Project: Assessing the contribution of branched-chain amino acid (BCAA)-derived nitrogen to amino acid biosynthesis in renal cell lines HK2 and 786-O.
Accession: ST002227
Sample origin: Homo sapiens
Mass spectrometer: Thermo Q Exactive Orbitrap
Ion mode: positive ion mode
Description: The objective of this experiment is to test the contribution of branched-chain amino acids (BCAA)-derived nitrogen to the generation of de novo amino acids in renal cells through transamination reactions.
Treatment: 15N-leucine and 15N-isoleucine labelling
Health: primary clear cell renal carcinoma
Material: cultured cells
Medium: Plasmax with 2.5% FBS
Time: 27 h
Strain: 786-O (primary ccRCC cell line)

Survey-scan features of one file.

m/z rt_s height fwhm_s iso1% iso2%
236.148 1031 1.1e5 95 - -
119.039 1031 1.0e5 85 - -
147.168 1032 7.3e5 213 - -
89.059 1032 1.4e5 211 - -
140.997 1034 1.5e5 153 - -
250.050 1035 8.2e5 28 9 12
232.040 1035 1.3e5 17 - -
289.226 1035 9.1e4 146 - -
187.998 1036 9.7e4 100 - -
172.152 1036 7.8e4 167 - -
335.156 1038 8.8e4 58 - -
327.027 1038 7.6e4 6 - -
151.111 1039 1.2e5 135 - -
228.006 1039 1.1e5 5 - -
179.010 1039 1.1e5 11 - -
122.006 1039 9.1e4 27 - -
413.264 1039 7.9e4 60 - -
256.058 1040 5.0e5 15 - -
208.001 1040 1.1e5 12 - -
301.140 1040 1.1e5 25 - -
203.955 1041 6.6e5 12 - -
137.983 1041 6.2e5 16 - -
142.948 1041 5.1e5 20 - -
96.957 1041 3.1e5 16 - -
273.166 1041 3.0e5 59 - -
173.078 1041 2.2e5 27 - -
316.187 1041 1.9e5 66 - -
296.050 1041 1.8e5 11 - -
352.983 1041 1.6e5 24 - -
213.109 1041 1.4e5 25 - -
120.972 1041 1.0e5 15 - -
206.943 1041 9.1e4 7 - -
305.146 1041 8.9e4 13 - -
162.928 1043 9.8e5 19 - -
128.966 1043 9.4e5 14 - -
166.974 1043 4.5e5 12 - -
235.079 1043 3.7e5 19 - -
186.943 1043 3.2e5 19 - -
226.936 1043 2.5e5 23 - -
253.058 1043 2.3e5 7 - -
222.169 1043 2.0e5 205 - -
204.922 1043 1.8e5 28 - -
154.946 1043 1.3e5 10 - -
275.102 1043 9.4e4 13 - -
164.929 1044 7.7e5 12 - -
136.949 1044 6.8e5 15 - -
226.904 1044 5.2e5 23 - -
239.088 1044 2.4e5 20 - -
236.072 1044 2.1e5 18 - -
334.864 1044 2.0e5 15 - -
440.827 1044 2.0e5 11 - -
201.109 1044 1.8e5 10 - -
177.976 1044 1.7e5 10 - -
121.966 1044 1.6e5 87 - -
243.119 1044 1.4e5 14 - -
286.927 1044 1.3e5 6 - -
186.911 1045 4.7e5 14 - -
140.971 1045 3.2e5 12 - -
358.879 1045 3.0e5 22 - -
152.948 1045 2.8e5 15 - -
164.136 1045 1.5e5 165 - -
374.856 1046 7.7e5 20 - -
180.963 1046 3.3e5 29 - -
227.124 1046 3.2e5 14 - -
546.792 1046 3.0e5 10 - -
292.907 1046 2.7e5 9 - -
350.229 1046 2.6e5 15 - -
480.820 1046 2.2e5 12 - -
257.135 1046 2.1e5 14 - -
342.895 1046 1.5e5 12 - -
215.124 1047 6.8e5 59 - -
348.988 1047 6.1e5 24 - -
242.913 1047 5.2e5 25 - -
236.932 1047 3.4e5 18 - -
252.024 1047 2.6e5 19 - -
211.951 1047 2.6e5 13 - -
274.955 1047 2.3e5 16 - -
359.894 1047 2.0e5 11 - -
352.874 1047 2.0e5 11 - -
84.963 1047 1.9e5 8 - -
235.014 1047 1.8e5 16 - -
348.877 1047 1.7e5 14 - -
484.894 1047 1.6e5 9 - -
234.821 1047 1.4e5 16 - -
274.786 1047 9.1e4 14 - -
234.904 1049 8.1e5 18 - -
128.963 1049 7.4e5 10 - -
310.206 1049 7.0e5 23 - -
742.754 1049 5.8e5 13 - -
105.042 1049 5.7e5 16 - -
612.835 1049 5.7e5 9 - -
350.986 1049 5.5e5 24 - -
186.956 1049 4.9e5 15 - -
168.938 1049 4.0e5 18 - -
274.921 1049 3.8e5 14 - -
234.954 1049 3.6e5 18 - -
656.800 1049 2.3e5 10 - -
561.826 1049 2.2e5 10 - -
274.865 1049 2.0e5 9 - -
254.932 1049 1.9e5 18 - -
349.195 1049 1.8e5 19 - -
147.997 1049 1.4e5 23 - -
245.077 1049 8.8e4 11 - -
674.836 1050 8.9e5 11 - -
685.826 1050 7.8e5 13 - -
643.836 1050 6.8e5 11 - -
102.974 1050 6.6e5 14 - -
185.114 1050 6.0e5 23 - -
414.848 1050 5.4e5 20 - -
663.845 1050 4.1e5 11 - -
590.853 1050 3.7e5 9 - -
605.790 1050 3.6e5 8 - -
292.920 1050 3.4e5 13 - -
142.966 1050 3.3e5 9 - -
675.336 1050 3.2e5 6 - -
171.098 1050 3.1e5 19 - -
442.873 1050 2.8e5 9 - -
248.930 1050 2.7e5 14 - -
603.817 1050 2.5e5 10 - -
316.919 1050 2.4e5 11 - -
250.948 1050 2.3e5 11 - -
594.830 1050 2.0e5 8 - -
698.763 1051 6.6e5 11 - -
696.817 1051 6.1e5 10 - -
601.845 1051 5.9e5 10 - -
687.800 1051 4.3e5 6 - -
266.896 1051 3.6e5 16 - -
705.835 1051 3.5e5 10 - -
550.836 1051 2.7e5 8 - -
519.836 1051 2.3e5 10 - -
747.827 1051 2.0e5 9 - -
408.867 1051 1.9e5 13 - -
586.783 1051 1.9e5 18 - -
245.926 1051 7.6e4 6 - -
157.083 1053 6.7e5 22 - -
209.972 1053 6.1e5 20 - -
727.818 1053 5.8e5 10 - -
623.827 1053 5.0e5 11 - -
665.818 1053 4.9e5 11 - -
317.915 1053 4.4e5 13 - -
541.818 1053 4.1e5 6 - -
718.799 1053 3.2e5 8 - -
581.836 1053 2.8e5 13 - -
104.008 1053 2.7e5 16 - -
717.328 1053 2.2e5 6 - -
454.841 1053 2.0e5 14 - -
213.145 1053 1.8e5 16 - -
234.907 1054 6.8e5 15 - -
464.855 1054 5.3e5 13 - -
128.941 1054 5.2e5 16 - -
274.897 1054 4.4e5 15 - -
382.877 1054 4.3e5 14 - -
528.852 1054 3.7e5 8 - -
707.808 1054 3.6e5 11 - -
593.830 1054 3.5e5 11 - -
634.818 1054 3.5e5 11 - -
559.854 1054 3.0e5 13 - -
539.845 1054 3.0e5 9 - -
84.963 1054 2.3e5 4 - -
645.808 1054 1.1e5 9 - -
146.964 1054 9.4e4 10 - -
169.979 1055 1.0e6 23 - -
128.992 1055 8.1e5 8 - -
128.971 1055 4.9e5 16 - -
302.904 1055 4.3e5 13 - -
509.848 1055 3.4e5 13 - -
234.878 1055 3.0e5 16 - -
651.823 1055 2.7e5 6 - -
168.968 1055 2.4e5 19 - -
662.813 1055 2.1e5 10 - -
168.922 1055 2.1e5 19 - -
169.005 1055 9.4e4 15 - -
128.914 1056 6.7e5 13 - -
693.814 1056 2.9e5 12 - -
724.813 1056 2.8e5 5 - -
620.821 1056 2.1e5 5 - -
128.980 1056 2.1e5 8 - -
704.803 1056 2.0e5 5 - -
128.922 1056 1.9e5 14 - -
104.992 1056 1.8e5 15 - -
274.860 1056 1.8e5 19 - -
128.984 1056 1.7e5 18 - -
652.763 1058 5.1e5 13 - -
674.746 1058 4.9e5 10 - -
736.746 1058 2.8e5 10 - -
127.969 1058 2.3e5 6 - -
640.831 1058 1.6e5 8 - -
315.905 1058 1.5e5 13 - -
608.800 1059 9.5e5 10 - -
136.075 1059 8.1e5 7 - -
710.818 1059 8.1e5 12 - -
630.782 1059 6.7e5 12 - -
436.839 1059 6.6e5 10 - -
546.801 1059 6.6e5 12 - -
692.782 1059 6.4e5 9 - -
608.774 1059 4.5e5 12 - -
714.764 1059 3.6e5 10 - -
128.933 1059 3.5e5 14 - -
144.920 1059 3.4e5 4 - -
318.879 1059 2.5e5 8 - -
